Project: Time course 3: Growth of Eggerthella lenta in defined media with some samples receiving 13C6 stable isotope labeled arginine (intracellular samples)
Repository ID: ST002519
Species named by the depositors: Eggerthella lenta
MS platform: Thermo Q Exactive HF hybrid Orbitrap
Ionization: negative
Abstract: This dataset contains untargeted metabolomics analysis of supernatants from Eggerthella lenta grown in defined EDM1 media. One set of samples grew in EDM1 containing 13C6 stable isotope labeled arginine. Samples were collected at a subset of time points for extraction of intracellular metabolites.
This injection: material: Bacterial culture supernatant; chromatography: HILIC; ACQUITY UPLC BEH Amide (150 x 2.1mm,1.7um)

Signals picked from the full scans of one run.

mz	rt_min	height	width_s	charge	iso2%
135.0021	8.94	1.5e4	6	-	-
115.9445	8.95	2.4e4	11	-	-
517.0965	8.95	2.3e4	9	-	-
100.9523	8.95	1.6e4	15	-	-
297.0045	8.97	1.9e5	7	1	13
174.0443	8.97	4.5e4	8	-	-
390.8707	8.97	4.3e4	24	1	-
439.1539	8.97	4.2e4	12	-	-
311.0380	8.97	3.0e4	4	-	-
318.9866	8.97	2.4e4	7	-	-
491.1259	8.97	2.1e4	13	-	-
456.1445	8.97	1.6e4	12	-	-
143.9521	8.98	1.6e4	14	-	-
293.1762	8.98	1.4e4	19	-	-
276.0134	8.98	1.4e4	12	-	-
175.0725	8.99	6.0e4	23	-	-
388.0066	8.99	2.9e4	17	-	-
231.9453	8.99	2.1e4	15	-	-
441.0784	8.99	2.1e4	7	-	-
215.0676	8.99	2.1e4	4	-	-
116.9968	8.99	1.4e4	15	-	-
275.9581	8.99	1.3e4	18	-	-
217.9525	9.00	7.8e4	19	-	-
190.0835	9.00	1.9e4	7	-	-
143.0462	9.00	1.7e4	4	-	-
140.9861	9.01	3.2e4	21	-	-
90.9990	9.01	1.7e4	6	-	-
238.0683	9.01	1.4e4	15	-	-
99.9259	9.03	1.9e5	12	-	-
235.9263	9.03	9.2e4	23	-	-
310.0636	9.03	6.7e4	16	1	-
232.0472	9.03	5.6e4	19	-	-
90.9875	9.03	5.6e4	5	-	-
118.9269	9.03	4.1e4	21	-	-
362.8758	9.03	3.2e4	18	-	-
303.0094	9.03	2.1e4	3	-	-
378.0510	9.03	2.0e4	14	-	-
131.0350	9.03	1.6e4	21	-	-
203.9370	9.03	1.5e4	19	-	-
193.0701	9.03	1.4e4	21	-	-
144.9433	9.03	1.4e4	16	-	-
281.0273	9.04	1.7e5	4	1	9
114.9341	9.04	6.6e4	24	-	-
220.0076	9.04	5.7e4	13	-	-
369.0434	9.04	5.4e4	4	-	-
118.9242	9.04	4.3e4	19	-	-
326.0373	9.04	1.7e4	16	-	-
136.8629	9.04	1.5e4	13	-	-
247.9632	9.04	1.5e4	19	-	-
327.0539	9.04	1.3e4	13	-	-
134.8947	9.05	1.7e5	17	-	-
300.0347	9.05	1.8e4	4	-	-
212.1304	9.05	1.6e4	16	-	-
124.9550	9.05	1.5e4	16	-	-
94.9807	9.05	1.4e4	5	-	-
123.0088	9.05	1.4e4	19	-	-
194.0824	9.05	1.3e4	11	-	-
165.8945	9.06	2.6e4	17	-	-
180.8998	9.06	1.8e4	12	-	-
116.9514	9.09	2.1e4	19	-	-
91.0196	9.10	5.8e4	26	-	-
207.9313	9.10	1.9e4	21	-	-
116.9210	9.12	2.0e5	21	1	-
130.0510	9.12	1.5e5	15	-	-
117.9287	9.12	1.5e5	14	1	-
163.8975	9.12	8.0e4	16	-	-
177.9032	9.12	6.7e4	13	-	-
223.9088	9.12	5.8e4	13	-	-
160.9356	9.12	5.7e4	17	-	-
136.8917	9.12	5.2e4	17	-	-
142.9290	9.12	5.2e4	13	-	-
119.9470	9.12	4.1e4	10	-	-
171.9471	9.12	2.7e4	20	-	-
119.9076	9.12	2.5e4	17	-	-
161.0457	9.12	2.4e4	8	-	-
100.9261	9.12	2.3e4	22	-	-
190.8885	9.12	2.2e4	21	-	-
135.8948	9.12	2.1e4	16	-	-
160.8421	9.12	2.0e4	9	-	-
91.0004	9.12	1.9e4	7	-	-
207.9187	9.12	1.8e4	10	-	-
180.9732	9.12	1.8e4	10	-	-
225.8976	9.12	1.8e4	16	-	-
178.9032	9.12	1.4e4	11	-	-
455.9942	9.12	1.4e4	5	-	-
248.9220	9.13	1.6e5	13	-	-
372.0310	9.13	8.2e4	4	1	-
299.9193	9.13	3.9e4	13	-	-
91.0058	9.13	3.4e4	4	-	-
258.9161	9.13	2.8e4	13	-	-
448.0263	9.13	2.6e4	6	-	-
171.9107	9.13	2.4e4	19	-	-
91.0077	9.13	2.3e4	3	-	-
449.9742	9.13	2.1e4	3	-	-
188.9334	9.13	2.0e4	16	-	-
249.9221	9.13	1.9e4	7	-	-
145.0700	9.13	1.9e4	7	-	-
143.9157	9.13	1.8e4	12	-	-
126.0197	9.13	1.6e4	19	-	-
214.9894	9.13	1.5e4	7	-	-
144.8912	9.13	1.4e4	20	-	-
440.0186	9.13	1.4e4	4	-	-
187.1201	9.14	4.1e4	4	-	-
265.8512	9.14	1.4e4	10	-	-
129.9758	9.15	5.8e4	11	-	-
273.8913	9.15	3.2e4	11	-	-
113.9890	9.15	2.1e4	21	-	-
159.9393	9.15	1.9e4	18	-	-
187.8611	9.15	1.8e4	6	-	-
102.9569	9.15	1.7e4	10	-	-
250.0183	9.15	1.4e4	13	-	-
154.0623	9.15	1.4e4	19	-	-
112.9630	9.15	1.3e4	19	-	-
213.8799	9.16	1.7e5	11	-	-
194.9059	9.16	1.6e5	12	-	-
113.9263	9.16	9.5e4	23	-	-
197.9633	9.16	2.8e4	11	-	-
221.9030	9.16	2.5e4	13	-	-
192.9002	9.16	2.3e4	11	-	-
195.9059	9.16	2.3e4	11	-	-
231.9940	9.16	1.9e4	5	-	-
90.9337	9.16	1.5e4	18	-	-
184.9161	9.16	1.4e4	12	-	-
181.9473	9.18	5.8e4	12	-	-
132.8679	9.18	4.5e4	16	-	-
134.8652	9.18	3.1e4	16	-	-
153.8687	9.18	2.7e4	7	-	-
144.0303	9.18	2.2e4	7	-	-
155.8657	9.18	2.1e4	8	-	-
232.9449	9.18	2.1e4	6	-	-
414.0064	9.18	1.7e4	10	-	-
154.9283	9.18	1.7e4	8	-	-
264.8821	9.18	1.6e4	6	-	-
159.9653	9.19	2.0e5	2	-	-
216.9286	9.19	1.7e5	15	-	-
233.0069	9.19	6.1e4	4	-	-
161.9137	9.19	5.9e4	5	-	-
216.8539	9.19	4.8e4	3	-	-
152.0023	9.19	4.6e4	5	-	-
231.8664	9.19	3.7e4	5	-	-
237.8977	9.20	1.5e5	3	-	-
444.8200	9.20	8.0e4	12	-	-
166.9751	9.20	5.5e4	2	-	-
296.8203	9.20	3.8e4	4	-	-
387.8465	9.20	3.6e4	12	-	-
98.9491	9.20	1.9e4	18	-	-
294.8719	9.21	1.6e5	8	-	-
542.7972	9.21	5.9e4	12	-	-
196.8438	9.21	3.8e4	9	-	-
117.0558	9.21	1.5e4	24	-	-
586.8550	9.22	2.1e5	8	-	-
610.8005	9.22	6.3e4	8	-	-
133.0507	9.22	2.8e4	23	-	-
98.9561	9.22	2.3e4	5	-	-
132.9463	9.22	1.6e4	14	-	-
115.0401	9.23	2.7e4	8	-	-
62.9640	9.23	2.6e4	8	-	-
172.1092	9.23	2.4e4	4	-	-
79.9669	9.23	1.7e4	10	-	-
496.8639	9.23	1.5e4	7	-	-
158.9254	9.24	1.4e5	8	-	-
276.8613	9.24	1.2e5	8	1	-
73.2314	9.24	9.0e4	8	-	-
80.9633	9.24	6.2e4	6	-	-
109.0295	9.24	3.5e4	48	-	-
97.7274	9.24	2.0e4	8	-	-
178.9402	9.25	9.9e4	8	-	-
684.8324	9.25	7.9e4	6	-	-
73.2327	9.25	7.6e4	8	-	-
392.9049	9.25	7.5e4	8	-	-
267.0116	9.25	7.3e4	4	-	-
146.9228	9.25	3.1e4	26	-	-
782.8093	9.25	2.7e4	6	-	-
212.0809	9.25	2.7e4	4	-	-
97.7257	9.25	2.2e4	8	-	-
390.7614	9.25	2.0e4	6	-	-
544.7981	9.25	1.7e4	12	-	-
414.8466	9.27	7.0e4	7	-	-
446.8212	9.27	2.4e4	12	-	-
374.8386	9.27	2.2e4	6	-	-
512.8233	9.28	1.5e5	8	-	-
164.9570	9.28	1.3e5	15	-	-
176.9803	9.28	7.5e4	8	-	-
292.9043	9.28	6.2e4	9	-	-
198.8992	9.28	5.0e4	8	-	-
180.9310	9.28	1.7e4	10	-	-
111.0200	9.29	2.1e5	36	-	-
198.8935	9.29	8.5e4	15	-	-
608.8372	9.29	8.0e4	8	-	-
293.0200	9.29	6.4e4	6	-	-
194.9602	9.29	4.7e4	5	-	-
297.0222	9.29	4.1e4	3	-	-
184.0074	9.29	3.8e4	6	-	-
97.2393	9.29	3.5e4	7	-	-
526.8330	9.29	1.6e4	8	-	-
411.0178	9.30	8.6e4	7	-	-
304.9917	9.30	2.6e4	3	-	-
212.1325	9.30	2.0e4	12	-	-
630.8191	9.30	1.9e4	9	-	-
194.9005	9.31	2.2e5	9	-	-
510.8598	9.31	1.9e5	9	-	-
194.8943	9.31	1.3e5	10	-	-
606.9722	9.31	9.1e4	4	-	-
608.9206	9.31	7.0e4	5	1	-
292.8269	9.31	5.0e4	9	-	-
176.8903	9.31	4.8e4	11	-	-
96.7011	9.31	3.9e4	8	-	-
165.0557	9.31	3.8e4	9	-	-
176.0387	9.31	3.7e4	8	-	-
179.8845	9.31	3.3e4	12	-	-
350.9967	9.31	3.1e4	3	-	-
392.8493	9.31	2.9e4	8	-	-
194.1821	9.31	1.9e4	6	-	-
334.8800	9.31	1.7e4	12	-	-
207.0147	9.32	7.3e4	8	-	-
212.0184	9.32	2.0e4	22	-	-
259.8585	9.32	2.0e4	7	-	-
839.9020	9.34	2.8e4	4	-	-
139.9751	9.34	1.8e4	4	-	-
741.9249	9.35	4.7e4	4	-	-
176.0201	9.35	3.5e4	6	-	-
752.9149	9.35	2.1e4	3	-	-
321.0699	9.35	2.1e4	3	-	-
273.9972	9.35	1.9e4	5	-	-
154.0260	9.37	6.1e4	3	-	-
428.8566	9.37	2.9e4	12	-	-
643.9477	9.37	2.7e4	4	-	-
198.9179	9.37	2.4e4	14	-	-
692.9373	9.37	2.1e4	3	-	-
790.9128	9.37	1.9e4	3	-	-
243.8638	9.37	1.6e4	5	-	-
117.0751	9.37	1.6e4	6	-	-
703.9288	9.37	1.5e4	3	-	-
499.0700	9.37	1.5e4	3	-	-
341.0484	9.38	1.5e5	4	-	-
394.1114	9.38	3.7e4	5	-	-
216.8538	9.38	3.4e4	6	-	-
161.9137	9.38	2.0e4	4	-	-
156.0303	9.38	1.4e4	4	-	-
255.9876	9.38	1.4e4	5	-	-
237.8977	9.39	9.2e4	8	-	-
91.0196	9.39	6.2e4	26	-	-
210.9625	9.39	4.1e4	5	-	-
134.8947	9.39	3.4e4	4	-	-
91.0071	9.39	2.2e4	6	-	-
274.0213	9.39	2.2e4	4	-	-
132.8679	9.39	2.1e4	6	-	-
434.8647	9.39	2.0e4	4	-	-
371.9983	9.39	1.6e4	3	-	-
148.9188	9.39	1.5e4	6	-	-
98.9491	9.39	1.5e4	34	-	-
90.9337	9.39	1.5e4	3	-	-
194.9625	9.39	1.5e4	5	-	-
350.0161	9.39	1.4e4	3	-	-
233.0069	9.40	3.0e4	5	-	-
390.8706	9.40	2.4e4	5	-	-
362.8757	9.40	2.1e4	5	-	-
222.0499	9.40	1.5e4	3	-	-
232.9314	9.41	2.1e5	4	-	-
543.1706	9.42	1.9e5	8	-	-
130.0510	9.42	1.8e5	30	-	-
253.9876	9.42	7.1e4	3	-	-
118.9269	9.42	2.8e4	5	-	-
178.0510	9.42	2.4e4	4	-	-
294.9905	9.42	2.1e4	8	-	-
241.0921	9.43	1.4e5	6	-	-
695.4407	9.43	1.2e5	3	-	-
93.0459	9.43	1.1e5	4	-	-
328.1740	9.43	1.1e5	4	-	-
110.0724	9.43	7.2e4	5	-	-
173.7477	9.43	7.1e4	5	-	-
137.0356	9.43	6.7e4	5	-	-
172.4647	9.43	6.2e4	3	-	-
502.2860	9.43	5.0e4	5	-	-
179.1246	9.43	4.7e4	4	-	-
209.0814	9.43	3.7e4	5	-	-
80.9749	9.43	3.3e4	6	-	-
129.9364	9.43	3.0e4	5	-	-
140.9861	9.43	2.8e4	7	-	-
891.3942	9.43	2.8e4	4	-	-
71.0139	9.43	2.0e4	4	-	-
132.0796	9.44	3.4e4	4	-	-
319.0347	9.44	2.3e4	5	-	-
67.7709	9.44	1.8e4	5	-	-
104.9143	9.44	1.5e4	10	-	-
155.0596	9.45	1.9e5	4	-	-
108.0568	9.45	3.7e4	7	-	-
793.4164	9.45	3.1e4	3	-	-
584.3238	9.45	2.3e4	5	-	-
116.0123	9.45	1.6e4	18	-	-
128.0089	9.45	1.5e4	18	-	-
122.0248	9.45	1.5e4	12	-	-
282.0226	9.46	1.1e5	4	-	-
717.2829	9.46	5.7e4	6	-	-
369.1984	9.46	3.9e4	5	-	-
236.1003	9.46	3.7e4	5	-	-
95.0252	9.46	1.7e4	14	-	-
815.2601	9.48	2.2e4	4	-	-
89.0245	9.49	2.1e5	20	-	-
114.9341	9.49	4.6e4	7	-	-
544.1733	9.49	3.3e4	4	-	-
209.9977	9.49	2.4e4	5	-	-
191.9872	9.50	2.4e4	5	-	-
171.9106	9.50	1.9e4	3	-	-
248.9220	9.50	1.4e4	3	-	-
252.0393	9.51	2.4e5	6	1	-
369.0585	9.51	2.2e5	8	1	-
232.9316	9.51	1.6e5	6	1	-
641.1481	9.51	8.7e4	4	-	-
133.0143	9.51	8.3e4	6	-	-
233.9301	9.51	6.0e4	6	-	-
147.0300	9.51	6.0e4	6	-	-
90.9875	9.51	6.0e4	6	-	-
163.0250	9.51	4.7e4	12	-	-
739.1255	9.51	3.6e4	4	-	-
188.9417	9.51	3.2e4	6	-	-
663.1305	9.51	2.8e4	4	-	-
185.9475	9.51	2.2e4	3	-	-
165.0194	9.51	1.8e4	4	-	-
134.8947	9.51	1.7e4	4	-	-
520.9549	9.51	1.6e4	5	-	-
467.0356	9.53	2.1e5	6	1	-
217.0580	9.53	1.3e5	6	-	-
229.9373	9.53	9.7e4	6	-	-
272.0656	9.53	8.5e4	16	-	-
391.0407	9.53	6.7e4	9	-	-
489.0177	9.53	4.7e4	7	-	-
118.9268	9.53	3.3e4	7	-	-
160.9356	9.53	1.9e4	4	-	-
91.0003	9.53	1.7e4	6	-	-
157.9313	9.53	1.3e4	4	-	-
565.0130	9.54	6.3e4	7	-	-
243.0753	9.54	4.2e4	4	-	-
586.9950	9.54	3.9e4	6	-	-
684.9722	9.54	2.1e4	3	-	-
105.0194	9.55	8.2e4	15	-	-
327.0330	9.55	7.8e4	3	-	-
332.0321	9.55	6.4e4	4	-	-
293.0635	9.55	6.2e4	10	-	-
154.0992	9.55	4.5e4	7	-	-
144.0303	9.55	4.5e4	19	-	-
196.9509	9.55	2.7e4	10	-	-
422.9780	9.55	1.5e4	7	-	-
96.9659	9.56	5.3e4	9	-	-
154.0681	9.56	4.2e4	4	-	-
154.0549	9.56	3.9e4	4	-	-
154.0720	9.56	2.4e4	3	-	-
158.9254	9.56	1.5e4	8	-	-
510.9997	9.56	1.4e4	7	-	-
96.9531	9.57	8.3e4	4	-	-
132.0798	9.57	8.1e4	4	-	-
154.0970	9.57	8.1e4	3	-	-
154.0290	9.57	5.7e4	4	-	-
93.0458	9.57	4.5e4	4	-	-
154.0696	9.57	4.1e4	5	-	-
254.9136	9.57	1.9e4	5	-	-
233.1144	9.57	1.8e4	4	-	-
164.9571	9.58	2.2e5	6	-	-
263.1727	9.58	2.1e5	3	-	-
229.0597	9.58	1.2e5	4	-	-
96.9880	9.58	1.1e5	7	-	-
277.0130	9.58	8.6e4	5	-	-
365.0979	9.58	7.3e4	5	1	49
279.0135	9.58	5.0e4	8	-	-
222.0444	9.58	4.6e4	11	-	-
198.9179	9.58	4.4e4	7	-	-
91.0204	9.58	4.1e4	12	-	-
227.0707	9.58	3.8e4	3	-	-
404.1009	9.58	3.8e4	4	-	-
363.0976	9.58	3.5e4	3	-	-
90.9887	9.58	3.4e4	4	-	-
380.9562	9.58	2.9e4	6	-	-
187.0181	9.58	2.7e4	5	-	-
126.0197	9.58	2.6e4	12	-	-
174.9470	9.58	2.3e4	5	-	-
419.0652	9.58	1.9e4	6	-	-
281.0089	9.58	1.9e4	9	-	-
159.0776	9.58	1.3e4	5	-	-
134.0473	9.60	7.2e4	30	-	-
328.9846	9.60	5.7e4	6	-	-
480.9335	9.60	2.8e4	11	-	-
137.0357	9.60	2.8e4	6	-	-
380.0958	9.60	2.8e4	3	-	-
272.0108	9.60	2.6e4	5	-	-
316.0219	9.60	1.8e4	5	-	-
194.9378	9.60	1.6e4	5	-	-
84.0091	9.60	1.4e4	12	-	-
482.9292	9.60	1.4e4	11	-	-
111.0200	9.61	1.6e5	4	1	-
104.0354	9.61	1.2e5	12	-	-
382.9565	9.61	7.1e4	7	-	-
231.0080	9.61	5.2e4	6	-	-
417.0696	9.61	4.8e4	6	-	-
214.0053	9.61	3.3e4	5	-	-
384.9519	9.61	2.3e4	10	-	-
85.0044	9.61	2.2e4	9	-	-
232.9025	9.61	2.1e4	22	-	-
194.8961	9.61	1.6e4	10	-	-
180.9310	9.61	1.4e4	16	-	-
89.0245	9.62	2.4e5	12	-	-
